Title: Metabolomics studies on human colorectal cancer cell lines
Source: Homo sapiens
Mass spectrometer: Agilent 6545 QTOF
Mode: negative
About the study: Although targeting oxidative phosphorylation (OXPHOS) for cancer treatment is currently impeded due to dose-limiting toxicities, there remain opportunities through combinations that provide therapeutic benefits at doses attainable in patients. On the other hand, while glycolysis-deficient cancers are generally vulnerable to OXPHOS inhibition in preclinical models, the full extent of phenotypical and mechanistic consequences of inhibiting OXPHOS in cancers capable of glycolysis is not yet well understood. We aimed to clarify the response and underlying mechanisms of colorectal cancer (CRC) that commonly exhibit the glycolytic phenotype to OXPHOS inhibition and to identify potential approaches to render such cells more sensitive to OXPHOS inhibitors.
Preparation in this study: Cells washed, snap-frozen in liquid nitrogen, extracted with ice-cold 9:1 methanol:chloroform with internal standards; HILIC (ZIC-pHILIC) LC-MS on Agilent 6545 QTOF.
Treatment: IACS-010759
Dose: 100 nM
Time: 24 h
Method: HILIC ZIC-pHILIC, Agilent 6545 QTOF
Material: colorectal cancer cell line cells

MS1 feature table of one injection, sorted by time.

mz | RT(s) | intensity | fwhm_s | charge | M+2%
268.993 | 1788 | 4.1e3 | 118 | - | -
223.189 | 1788 | 2.2e3 | 8 | - | -
291.163 | 1789 | 2.4e3 | 9 | - | -
545.969 | 1789 | 2.4e3 | 49 | - | -
265.167 | 1789 | 2.1e3 | 11 | - | -
708.098 | 1790 | 2.7e3 | 24 | - | -
291.159 | 1790 | 2.5e3 | 32 | - | -
93.034 | 1790 | 2.3e3 | 31 | - | -
247.457 | 1791 | 6.0e3 | 5 | - | -
560.899 | 1793 | 4.7e3 | 9 | - | -
195.006 | 1793 | 2.3e3 | 15 | - | -
254.001 | 1793 | 2.9e3 | 12 | - | -
79.969 | 1793 | 2.6e3 | 7 | - | -
644.986 | 1793 | 2.2e3 | 7 | - | -
147.026 | 1794 | 2.1e3 | 3 | - | -
265.153 | 1795 | 3.7e3 | 5 | - | -
280.904 | 1795 | 2.4e3 | 30 | - | -
338.993 | 1795 | 2.7e3 | 12 | - | -
440.896 | 1795 | 2.3e3 | 9 | - | -
594.989 | 1797 | 3.5e3 | 10 | - | -
517.065 | 1797 | 2.2e3 | 22 | - | -
355.076 | 1797 | 2.2e3 | 13 | - | -
451.101 | 1797 | 2.4e3 | 6 | - | -
308.150 | 1797 | 2.3e3 | 60 | - | -
380.928 | 1797 | 2.1e3 | 6 | - | -
444.995 | 1798 | 6.6e3 | 4 | - | -
498.978 | 1799 | 6.9e3 | 6 | - | -
331.000 | 1799 | 5.3e3 | 5 | - | -
544.992 | 1800 | 7.0e3 | 13 | - | -
265.149 | 1800 | 3.5e3 | 6 | - | -
257.928 | 1800 | 2.2e3 | 3 | - | -
164.003 | 1800 | 2.1e3 | 9 | - | -
166.070 | 1801 | 2.7e3 | 81 | - | -
247.457 | 1801 | 5.5e3 | 12 | - | -
560.900 | 1802 | 5.2e3 | 6 | - | -
416.111 | 1803 | 3.2e3 | 19 | - | -
635.086 | 1803 | 2.1e3 | 3 | - | -
189.032 | 1803 | 3.6e3 | 11 | - | -
189.049 | 1803 | 2.4e3 | 9 | - | -
335.902 | 1803 | 2.2e3 | 20 | - | -
379.931 | 1805 | 2.3e3 | 37 | - | -
433.092 | 1805 | 2.1e3 | 6 | - | -
538.985 | 1805 | 2.1e3 | 7 | - | -
265.152 | 1807 | 3.1e3 | 5 | - | -
594.990 | 1809 | 3.1e3 | 3 | - | -
265.166 | 1809 | 2.1e3 | 9 | - | -
379.908 | 1810 | 2.7e3 | 26 | - | -
498.978 | 1811 | 6.0e3 | 3 | - | -
326.052 | 1811 | 3.8e3 | 9 | - | -
234.956 | 1811 | 2.5e3 | 26 | - | -
284.267 | 1811 | 2.5e3 | 93 | - | -
635.077 | 1811 | 2.5e3 | 10 | - | -
250.977 | 1812 | 3.5e3 | 17 | - | -
616.092 | 1812 | 2.4e3 | 7 | - | -
194.905 | 1814 | 9.5e3 | 9 | 1 | -
116.929 | 1814 | 4.9e3 | 5 | - | -
438.989 | 1814 | 9.9e3 | 5 | - | -
131.006 | 1814 | 9.7e3 | 5 | - | -
267.160 | 1814 | 8.3e3 | 5 | 1 | -
430.973 | 1814 | 7.5e3 | 22 | - | -
223.189 | 1814 | 6.4e3 | 5 | - | -
238.996 | 1814 | 6.3e3 | 4 | - | -
322.976 | 1814 | 6.2e3 | 3 | - | -
195.005 | 1814 | 6.0e3 | 5 | - | -
93.035 | 1814 | 5.0e3 | 5 | - | -
267.179 | 1814 | 4.7e3 | 5 | - | -
194.922 | 1814 | 4.5e3 | 9 | - | -
430.997 | 1814 | 4.1e3 | 28 | - | -
372.973 | 1814 | 4.1e3 | 3 | - | -
188.981 | 1814 | 3.4e3 | 5 | - | -
228.991 | 1814 | 3.0e3 | 3 | - | -
530.967 | 1814 | 2.9e3 | 18 | - | -
93.047 | 1814 | 2.6e3 | 3 | - | -
92.996 | 1814 | 2.4e3 | 3 | - | -
638.954 | 1815 | 1.0e4 | 5 | - | -
245.003 | 1815 | 9.2e3 | 6 | - | -
170.997 | 1815 | 5.6e3 | 8 | - | -
588.983 | 1815 | 5.3e3 | 3 | - | -
480.969 | 1815 | 5.0e3 | 28 | - | -
172.990 | 1815 | 4.8e3 | 3 | - | -
171.013 | 1815 | 3.4e3 | 8 | - | -
199.006 | 1815 | 2.4e3 | 7 | - | -
495.972 | 1815 | 2.4e3 | 42 | - | -
440.981 | 1815 | 2.3e3 | 5 | - | -
480.995 | 1815 | 2.3e3 | 9 | - | -
433.090 | 1815 | 2.1e3 | 6 | - | -
688.950 | 1816 | 5.8e3 | 7 | - | -
265.153 | 1816 | 4.9e3 | 3 | - | -
191.017 | 1816 | 3.0e3 | 71 | - | -
162.956 | 1816 | 2.9e3 | 13 | - | -
272.883 | 1816 | 2.8e3 | 9 | - | -
96.960 | 1816 | 2.7e3 | 7 | - | -
135.985 | 1816 | 2.4e3 | 9 | - | -
266.175 | 1816 | 2.3e3 | 3 | - | -
264.160 | 1816 | 2.2e3 | 16 | - | -
332.903 | 1816 | 4.3e3 | 18 | - | -
132.938 | 1816 | 3.8e3 | 17 | - | -
648.025 | 1816 | 3.4e3 | 66 | 1 | -
240.999 | 1816 | 3.3e3 | 29 | - | -
587.856 | 1816 | 2.8e3 | 26 | - | -
